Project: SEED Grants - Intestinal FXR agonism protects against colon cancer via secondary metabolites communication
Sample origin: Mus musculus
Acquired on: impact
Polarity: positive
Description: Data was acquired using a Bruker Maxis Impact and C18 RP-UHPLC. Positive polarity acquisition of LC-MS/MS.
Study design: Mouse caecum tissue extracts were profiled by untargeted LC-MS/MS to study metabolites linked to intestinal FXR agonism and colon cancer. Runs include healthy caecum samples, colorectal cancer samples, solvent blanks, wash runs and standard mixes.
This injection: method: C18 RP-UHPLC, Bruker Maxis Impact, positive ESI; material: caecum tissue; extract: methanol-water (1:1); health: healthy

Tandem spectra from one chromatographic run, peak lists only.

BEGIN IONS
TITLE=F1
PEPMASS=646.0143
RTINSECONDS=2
644.0126 100
646.0187 12
352.9685 5
479.0036 4
410.0759 4
610.0981 4
492.9628 4
END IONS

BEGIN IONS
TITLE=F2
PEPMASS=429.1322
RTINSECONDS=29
120.0807 100
166.0859 59
149.0592 10
121.0821 10
167.0867 8
262.1297 8
152.0702 7
238.0190 5
137.0454 5
129.1067 5
103.0540 5
131.0500 4
195.0742 4
384.1902 4
END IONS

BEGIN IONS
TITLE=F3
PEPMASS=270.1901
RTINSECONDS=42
211.1441 100
183.1494 77
184.1520 15
166.1262 13
138.1284 12
98.0655 9
270.1872 9
176.0738 8
129.1043 7
122.0722 5
116.0684 5
92.0600 5
210.1298 5
211.1110 5
END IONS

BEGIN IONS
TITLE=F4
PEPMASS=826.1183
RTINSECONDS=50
622.0288 100
188.0704 30
623.0305 13
205.0972 7
END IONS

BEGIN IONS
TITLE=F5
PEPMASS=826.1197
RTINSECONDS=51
622.0292 100
188.0703 31
623.0317 13
205.0972 10
END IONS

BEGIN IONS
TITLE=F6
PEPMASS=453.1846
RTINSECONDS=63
188.0712 100
146.0615 15
130.0665 12
229.1013 10
164.9215 9
268.0756 9
230.0793 8
394.1372 8
115.0314 8
275.1034 8
206.0964 7
226.1245 7
108.0425 7
343.1254 7
END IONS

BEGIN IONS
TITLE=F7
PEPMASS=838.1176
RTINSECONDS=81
622.0288 100
217.0965 32
623.0342 16
144.0824 15
477.3732 7
219.1119 6
216.0881 5
117.0589 5
314.1078 5
356.0710 5
536.0001 5
622.1534 5
137.0309 5
583.2362 4
END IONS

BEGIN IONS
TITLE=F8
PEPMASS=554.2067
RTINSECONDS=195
183.1035 100
184.1056 17
326.2034 15
182.0961 14
120.0821 11
249.0946 10
370.0519 10
503.7493 9
139.0842 9
141.0728 9
544.1736 8
249.0501 8
436.2381 8
128.0724 8
END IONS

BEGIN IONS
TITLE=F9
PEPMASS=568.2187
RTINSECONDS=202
197.1184 100
198.1234 17
183.0992 13
426.2271 11
198.0812 10
405.1357 9
537.0452 9
184.1110 9
140.0699 8
298.1288 7
376.0700 7
390.8174 7
343.1719 7
513.2748 7
END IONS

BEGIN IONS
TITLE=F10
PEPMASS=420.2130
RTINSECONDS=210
146.0963 100
112.1134 15
259.1803 14
307.1262 14
120.0795 7
160.0622 5
118.0653 5
147.0979 4
END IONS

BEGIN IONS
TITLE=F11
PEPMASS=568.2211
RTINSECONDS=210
197.1178 100
198.1218 16
196.1110 10
183.1026 4
END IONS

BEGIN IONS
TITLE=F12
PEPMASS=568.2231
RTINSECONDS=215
197.1179 100
198.1207 15
196.1115 10
END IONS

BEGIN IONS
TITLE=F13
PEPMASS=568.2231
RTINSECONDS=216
197.1182 100
198.1217 14
196.1118 12
END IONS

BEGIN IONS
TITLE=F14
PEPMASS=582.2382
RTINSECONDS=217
211.1338 100
212.1375 19
210.1275 11
END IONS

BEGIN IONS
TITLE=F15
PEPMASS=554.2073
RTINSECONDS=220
183.1025 100
184.1060 13
182.0965 11
410.2327 4
END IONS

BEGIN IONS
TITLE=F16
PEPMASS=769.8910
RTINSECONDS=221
314.1711 100
217.1195 50
315.1742 25
233.1201 15
344.1530 15
545.2831 14
449.2021 11
563.2908 10
185.0900 10
362.1739 10
136.0788 10
169.0961 10
353.1381 10
661.3932 10
END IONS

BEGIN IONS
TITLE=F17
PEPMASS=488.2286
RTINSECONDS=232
183.1026 100
182.0954 11
184.1061 11
END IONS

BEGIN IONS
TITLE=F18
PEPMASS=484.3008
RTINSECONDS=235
183.1015 100
484.2986 74
156.0761 32
110.0725 21
182.0951 20
438.2920 17
439.2961 10
420.2794 9
157.1168 7
157.0816 5
177.0524 4
END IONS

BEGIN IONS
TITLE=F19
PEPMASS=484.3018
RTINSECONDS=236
183.1030 100
484.3006 97
156.0773 34
182.0957 29
438.2953 25
110.0729 23
388.2846 7
190.0495 7
439.2963 6
193.1226 5
111.0752 5
112.0838 5
272.1296 4
211.1343 4
END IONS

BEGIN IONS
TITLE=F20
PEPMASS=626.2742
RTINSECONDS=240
623.0313 100
624.0366 33
609.2802 11
622.0246 9
542.0084 8
541.0097 7
337.1404 7
610.2811 4
END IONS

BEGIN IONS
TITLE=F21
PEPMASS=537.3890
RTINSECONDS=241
501.3689 100
537.3859 93
519.3770 57
130.0881 28
147.1144 26
520.3786 24
483.3542 18
129.1004 17
448.3441 16
191.1404 11
319.2441 11
502.3736 10
337.2550 10
131.0836 10
END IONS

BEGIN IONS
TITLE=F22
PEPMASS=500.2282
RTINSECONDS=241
197.1186 100
198.1213 14
196.1118 11
END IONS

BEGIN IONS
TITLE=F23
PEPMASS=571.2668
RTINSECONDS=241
571.2638 100
282.1351 96
183.1019 37
283.1406 27
197.1167 24
264.1252 17
184.1059 14
159.0932 12
265.1027 11
198.1209 9
284.1465 9
506.1455 9
266.1128 9
569.2802 9
END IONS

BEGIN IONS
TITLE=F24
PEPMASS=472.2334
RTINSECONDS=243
183.1022 100
184.1063 17
182.0978 14
END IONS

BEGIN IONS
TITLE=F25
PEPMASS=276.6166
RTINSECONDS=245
183.1019 100
197.1199 21
182.0972 15
184.1040 14
272.1393 11
169.0884 6
172.0829 6
196.1148 6
110.0735 6
198.1190 6
199.9748 5
83.0844 5
175.0654 5
166.0779 5
END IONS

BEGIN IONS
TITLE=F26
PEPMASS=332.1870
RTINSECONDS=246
211.0753 100
253.0858 38
271.0946 31
212.0798 15
254.0905 9
272.1022 5
225.0908 4
END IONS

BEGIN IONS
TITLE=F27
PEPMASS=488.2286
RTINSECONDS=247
183.1024 100
184.1055 10
182.0965 10
END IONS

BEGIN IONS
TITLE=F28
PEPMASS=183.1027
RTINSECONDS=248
183.1024 100
181.0867 63
166.0764 54
167.0760 22
180.0804 16
165.0684 11
168.0807 8
154.0751 8
153.0676 7
142.0785 6
169.0630 5
140.0621 5
143.0751 5
116.0620 4
END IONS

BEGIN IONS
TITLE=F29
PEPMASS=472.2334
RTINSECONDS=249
183.1024 100
184.1059 13
182.0961 12
END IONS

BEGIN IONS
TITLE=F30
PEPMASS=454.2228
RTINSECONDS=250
183.1033 100
351.1837 11
269.1118 10
110.0766 10
451.3179 10
369.1968 9
182.0988 9
184.1060 8
433.3037 8
452.3117 8
211.1327 7
368.1339 6
212.1037 6
114.0683 6
END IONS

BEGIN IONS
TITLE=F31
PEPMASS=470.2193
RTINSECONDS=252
183.1028 100
182.0961 13
184.1057 12
END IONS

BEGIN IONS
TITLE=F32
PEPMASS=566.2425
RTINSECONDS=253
211.1336 100
212.1374 17
210.1278 10
197.1182 5
277.0753 4
END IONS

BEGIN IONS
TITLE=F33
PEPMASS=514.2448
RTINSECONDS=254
211.1340 100
212.1380 15
210.1274 10
197.1182 8
END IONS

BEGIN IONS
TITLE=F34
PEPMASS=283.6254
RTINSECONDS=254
197.1181 100
211.1326 21
196.1119 20
198.1230 17
183.1028 11
212.1454 8
214.1187 7
154.0706 6
120.0835 6
167.0240 5
119.0738 5
116.0640 5
123.0789 5
184.1071 4
END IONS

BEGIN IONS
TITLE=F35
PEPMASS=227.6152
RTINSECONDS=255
183.1037 100
166.0753 31
182.0956 23
181.0904 17
199.0703 16
118.0654 10
144.0445 7
146.0583 7
145.0459 6
117.0525 5
185.0486 5
208.0797 5
172.0361 5
179.0864 5
END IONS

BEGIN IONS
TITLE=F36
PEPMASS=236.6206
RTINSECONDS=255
183.1025 100
166.0757 18
182.0959 16
184.1068 15
199.0727 11
172.0388 7
181.0874 7
165.0704 7
144.0454 5
167.0790 5
116.0502 4
92.0575 4
168.0799 4
END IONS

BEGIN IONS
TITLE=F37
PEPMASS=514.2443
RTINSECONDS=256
211.1338 100
197.1179 17
210.1276 12
212.1381 11
211.0980 6
END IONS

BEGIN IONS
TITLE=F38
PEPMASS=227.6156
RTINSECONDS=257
183.1037 100
166.0752 28
181.0876 21
182.0986 18
168.0788 18
167.0771 17
91.0570 10
199.0719 10
116.0494 9
173.0375 8
149.0648 7
119.0744 7
146.0597 7
226.0791 7
END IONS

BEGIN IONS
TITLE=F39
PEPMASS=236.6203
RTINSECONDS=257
183.1026 100
166.0763 27
184.1071 20
182.0965 12
199.0743 10
165.0718 7
92.0561 7
172.0412 6
144.0443 4
END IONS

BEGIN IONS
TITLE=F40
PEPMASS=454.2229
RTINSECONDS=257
452.3111 100
406.3052 54
110.0717 53
156.0768 46
183.1032 26
407.3076 19
112.0874 8
408.3212 8
398.3137 6
337.2479 5
184.1069 5
199.1517 4
416.3199 4
END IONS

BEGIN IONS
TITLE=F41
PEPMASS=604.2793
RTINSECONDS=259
207.1029 100
279.1234 50
315.1431 30
197.1162 29
261.1122 20
183.1000 17
249.1136 17
280.1313 17
208.1058 14
219.1102 12
297.1383 10
237.1123 10
220.1093 8
508.2302 8
END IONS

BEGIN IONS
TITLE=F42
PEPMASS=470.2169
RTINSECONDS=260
183.1027 100
184.1058 13
182.0969 11
END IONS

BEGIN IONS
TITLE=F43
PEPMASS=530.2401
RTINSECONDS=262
225.1131 100
183.1024 38
226.1169 18
241.1428 17
197.1174 11
184.0857 10
224.1062 7
END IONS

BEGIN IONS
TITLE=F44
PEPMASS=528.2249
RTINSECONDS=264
225.1122 100
183.1031 43
224.1064 11
184.0907 10
226.1151 10
211.1283 8
197.1167 7
447.2653 6
182.1013 5
285.0793 5
253.0961 4
END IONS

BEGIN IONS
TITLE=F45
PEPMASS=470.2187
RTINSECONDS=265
183.1027 100
184.1068 13
182.0970 11
END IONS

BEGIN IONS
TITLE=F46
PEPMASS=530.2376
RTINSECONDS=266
225.1134 100
183.1027 28
226.1167 13
224.1079 10
184.0863 7
END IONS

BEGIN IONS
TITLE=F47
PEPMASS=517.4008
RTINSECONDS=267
211.1344 100
517.3989 64
227.1289 60
197.1186 38
212.1368 33
502.4327 26
211.0958 26
448.3473 21
228.1321 19
196.1105 17
183.1037 14
430.3415 12
226.1214 11
515.3411 8
END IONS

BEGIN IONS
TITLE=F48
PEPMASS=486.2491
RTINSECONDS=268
197.1180 100
198.1213 14
196.1117 11
END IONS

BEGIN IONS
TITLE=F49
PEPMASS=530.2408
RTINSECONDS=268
225.1126 100
183.1026 21
226.1165 14
184.0872 8
224.1062 5
END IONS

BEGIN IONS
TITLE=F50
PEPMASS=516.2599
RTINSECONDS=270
211.1337 100
212.1378 17
197.1182 14
211.0972 13
210.1276 9
END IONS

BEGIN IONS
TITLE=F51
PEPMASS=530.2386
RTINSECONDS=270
225.1128 100
183.1026 26
226.1172 13
184.0876 9
224.1073 8
END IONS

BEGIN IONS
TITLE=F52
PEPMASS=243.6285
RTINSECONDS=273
197.1182 100
183.1022 90
172.0389 27
182.0954 21
198.1223 18
144.0442 16
196.1113 15
184.1050 14
99.0637 10
200.1054 9
116.0503 9
181.0858 6
91.0490 5
166.0758 5
END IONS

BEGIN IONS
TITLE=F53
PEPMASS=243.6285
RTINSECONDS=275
183.1020 100
197.1186 82
182.0965 26
196.1108 16
184.1069 16
172.0405 15
144.0446 14
198.1241 14
181.0886 12
99.0634 8
166.0740 6
116.0498 5
155.0812 5
118.0656 4
END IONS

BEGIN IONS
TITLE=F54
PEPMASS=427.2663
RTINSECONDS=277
427.2668 100
318.2778 14
278.2067 12
152.0854 11
201.1603 10
319.2806 9
270.1688 8
159.1167 8
355.2595 8
279.2123 8
231.0268 8
213.1675 7
110.0710 7
197.1195 7
END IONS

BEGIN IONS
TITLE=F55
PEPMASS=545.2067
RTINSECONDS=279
527.1961 100
429.2276 80
239.1287 57
241.1066 46
447.2412 42
545.2070 40
411.2184 39
183.1035 27
430.2315 25
393.2079 24
528.2012 23
509.1817 22
465.2557 22
240.1306 12
END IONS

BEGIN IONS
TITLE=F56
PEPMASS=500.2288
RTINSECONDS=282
211.1338 100
197.1183 31
212.1369 15
210.1279 6
198.1220 4
END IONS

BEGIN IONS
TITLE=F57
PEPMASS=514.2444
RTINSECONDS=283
225.1131 100
183.1025 30
226.1162 14
224.1071 8
184.0876 7
END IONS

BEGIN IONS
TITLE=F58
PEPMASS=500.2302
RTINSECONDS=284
211.0974 100
211.1338 27
197.1180 14
212.1010 14
210.0910 8
183.1027 5
210.1278 4
212.1373 4
END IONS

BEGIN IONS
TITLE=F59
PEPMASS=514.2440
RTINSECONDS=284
225.1131 100
183.1025 26
226.1164 14
224.1078 10
184.0866 7
184.1038 5
182.0952 4
END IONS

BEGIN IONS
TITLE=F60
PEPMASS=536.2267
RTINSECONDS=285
197.1187 100
198.1220 16
211.0969 14
225.1120 13
536.2253 11
226.1158 11
183.1051 7
362.2287 5
263.0595 4
END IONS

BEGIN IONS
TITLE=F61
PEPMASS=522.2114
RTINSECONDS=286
522.2128 100
211.0967 90
485.3788 47
183.0997 27
503.3764 25
210.0912 23
486.3784 21
197.1173 19
225.1127 15
235.1389 15
236.1428 13
187.1465 13
339.2619 12
504.3853 12
END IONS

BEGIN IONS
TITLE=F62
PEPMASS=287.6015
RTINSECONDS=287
211.0994 100
183.1030 53
282.0309 37
210.0924 20
238.0333 17
246.0060 16
212.1026 10
131.9249 10
183.9994 9
184.0869 9
239.1349 8
171.0455 8
144.0470 7
212.0787 7
END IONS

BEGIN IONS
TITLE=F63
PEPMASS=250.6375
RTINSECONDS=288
197.1185 100
211.1352 26
98.0566 19
106.0726 16
198.1232 15
196.1131 11
212.1409 8
166.0763 6
172.0389 5
144.0452 5
210.1288 5
183.1055 4
99.0608 4
END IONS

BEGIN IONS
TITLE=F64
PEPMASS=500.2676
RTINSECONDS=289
211.1350 100
197.1192 15
212.1384 14
210.1287 11
500.2669 7
196.1132 5
END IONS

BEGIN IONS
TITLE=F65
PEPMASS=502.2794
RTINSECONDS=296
211.0971 100
211.1340 43
197.1186 41
502.2785 25
212.1006 19
183.1022 10
184.0861 9
212.1360 7
198.1220 6
196.1130 6
210.0930 5
END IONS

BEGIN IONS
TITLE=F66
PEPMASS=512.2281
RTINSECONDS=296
225.1126 100
183.1022 24
226.1165 17
184.0859 13
224.1059 8
END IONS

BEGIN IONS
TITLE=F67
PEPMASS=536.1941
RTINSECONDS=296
263.0591 100
264.0608 17
262.0508 11
197.1188 7
183.1028 6
END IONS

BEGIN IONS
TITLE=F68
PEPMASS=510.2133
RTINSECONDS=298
225.1134 100
224.1057 29
184.0866 20
183.1026 20
447.2407 18
465.2524 17
483.2603 9
226.1162 6
448.2445 6
466.2577 5
429.2342 5
END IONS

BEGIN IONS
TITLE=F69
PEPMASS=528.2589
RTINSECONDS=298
239.1291 100
225.1127 68
183.1026 46
240.1302 32
465.2509 22
447.2383 18
483.2592 17
445.2056 15
224.1044 12
511.2561 12
448.2402 11
184.0833 10
238.1212 10
182.0952 9
END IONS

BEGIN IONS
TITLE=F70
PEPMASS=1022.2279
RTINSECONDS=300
373.2721 100
355.2628 75
391.2847 58
374.2771 25
356.2669 23
337.2529 14
392.2889 14
431.2706 12
136.0741 10
817.5900 8
614.2953 6
120.0786 6
216.0882 6
187.1466 5
END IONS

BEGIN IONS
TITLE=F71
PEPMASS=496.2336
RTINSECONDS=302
211.1339 100
210.1282 35
197.1181 22
196.1113 12
212.1369 4
END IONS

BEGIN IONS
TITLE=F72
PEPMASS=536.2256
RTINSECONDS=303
263.0592 100
183.1021 56
536.2274 31
264.0641 19
516.3322 17
262.0536 12
534.3425 11
517.3347 8
498.3248 7
184.1098 6
499.3348 5
518.3401 5
500.3224 5
133.1015 4
END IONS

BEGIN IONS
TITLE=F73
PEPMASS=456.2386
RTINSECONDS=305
183.1020 100
184.1068 12
182.0957 12
END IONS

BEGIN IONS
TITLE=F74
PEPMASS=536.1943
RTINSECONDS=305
183.1025 100
263.0588 52
184.1057 16
182.0972 12
264.0621 8
262.0528 5
END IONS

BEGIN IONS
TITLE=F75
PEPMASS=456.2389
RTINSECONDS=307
183.1027 100
184.1071 15
182.0968 13
END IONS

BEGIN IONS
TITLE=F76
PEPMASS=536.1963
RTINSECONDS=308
183.1026 100
263.0581 42
184.1061 16
182.0955 12
264.0620 8
262.0530 6
END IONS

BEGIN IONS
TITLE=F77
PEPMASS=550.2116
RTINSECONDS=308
277.0751 100
195.1033 42
196.1088 39
278.0799 16
276.0699 12
197.1143 9
213.1102 4
END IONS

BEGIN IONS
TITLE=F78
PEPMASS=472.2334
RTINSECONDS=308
199.0976 100
274.1441 20
200.1002 13
164.0704 9
146.0597 9
183.1043 7
198.0924 6
171.1035 6
275.1469 5
END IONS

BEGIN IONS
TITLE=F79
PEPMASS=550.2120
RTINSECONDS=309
277.0745 100
195.1020 37
196.1109 33
278.0782 16
197.1129 16
276.0668 13
461.1932 9
183.1027 7
463.2372 6
481.2465 6
194.0997 5
213.1092 5
279.0704 4
END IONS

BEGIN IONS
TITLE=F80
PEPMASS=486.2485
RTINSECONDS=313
197.1183 100
198.1212 12
196.1120 11
END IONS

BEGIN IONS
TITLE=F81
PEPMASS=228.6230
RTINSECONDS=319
183.1030 100
166.0752 32
199.0735 24
184.1051 15
182.0967 14
181.0860 12
174.0546 10
165.0715 8
167.0816 6
147.0435 5
198.0657 4
END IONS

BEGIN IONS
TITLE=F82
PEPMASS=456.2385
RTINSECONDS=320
183.1025 100
184.1060 13
182.0965 12
END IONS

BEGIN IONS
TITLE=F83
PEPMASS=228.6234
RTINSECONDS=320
183.1026 100
166.0799 47
184.1068 38
199.0718 30
182.0933 24
180.0836 20
181.0896 17
174.0516 14
128.0450 12
115.0550 9
117.0562 8
105.0731 8
153.0164 8
103.0509 8
END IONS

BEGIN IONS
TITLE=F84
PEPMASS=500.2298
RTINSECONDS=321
211.0970 100
212.1004 16
210.0937 12
183.1017 11
197.1176 8
257.1364 7
227.1303 5
END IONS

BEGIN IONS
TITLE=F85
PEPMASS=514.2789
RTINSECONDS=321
227.1283 100
213.1143 94
514.2809 87
212.1077 19
226.1208 18
225.1134 17
228.1346 15
183.1025 14
214.1171 13
241.1458 13
499.2580 9
501.2661 5
443.2071 4
END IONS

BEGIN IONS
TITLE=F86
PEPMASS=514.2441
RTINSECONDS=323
225.1130 100
183.1028 25
226.1169 14
211.1343 11
224.1070 8
184.0864 6
END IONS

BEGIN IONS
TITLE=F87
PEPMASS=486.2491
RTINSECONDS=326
213.1129 100
214.1160 16
274.1426 10
212.1065 9
198.0895 9
146.0598 8
END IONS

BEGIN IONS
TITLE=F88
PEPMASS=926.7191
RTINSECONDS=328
926.7180 100
129.1027 2
136.0756 2
908.7052 1
909.7010 1
159.0924 1
173.1303 1
284.0894 1
228.1425 1
448.3502 1
138.0545 1
237.1301 1
925.0703 1
585.3300 1
END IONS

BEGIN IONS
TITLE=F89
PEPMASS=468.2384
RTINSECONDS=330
197.1181 100
198.1218 14
196.1118 10
183.1020 6
END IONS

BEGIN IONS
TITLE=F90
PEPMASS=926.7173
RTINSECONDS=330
926.7160 100
136.0767 16
129.1004 9
534.2157 8
215.1357 6
211.1376 6
120.0827 5
351.2025 4
199.1078 4
511.3321 4
201.1187 4
854.4559 4
247.1056 4
858.9315 4
END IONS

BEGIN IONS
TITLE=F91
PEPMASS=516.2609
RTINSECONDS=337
241.1073 100
199.0970 47
242.1107 16
211.1337 11
200.1003 9
198.0909 5
197.1178 5
212.1385 5
END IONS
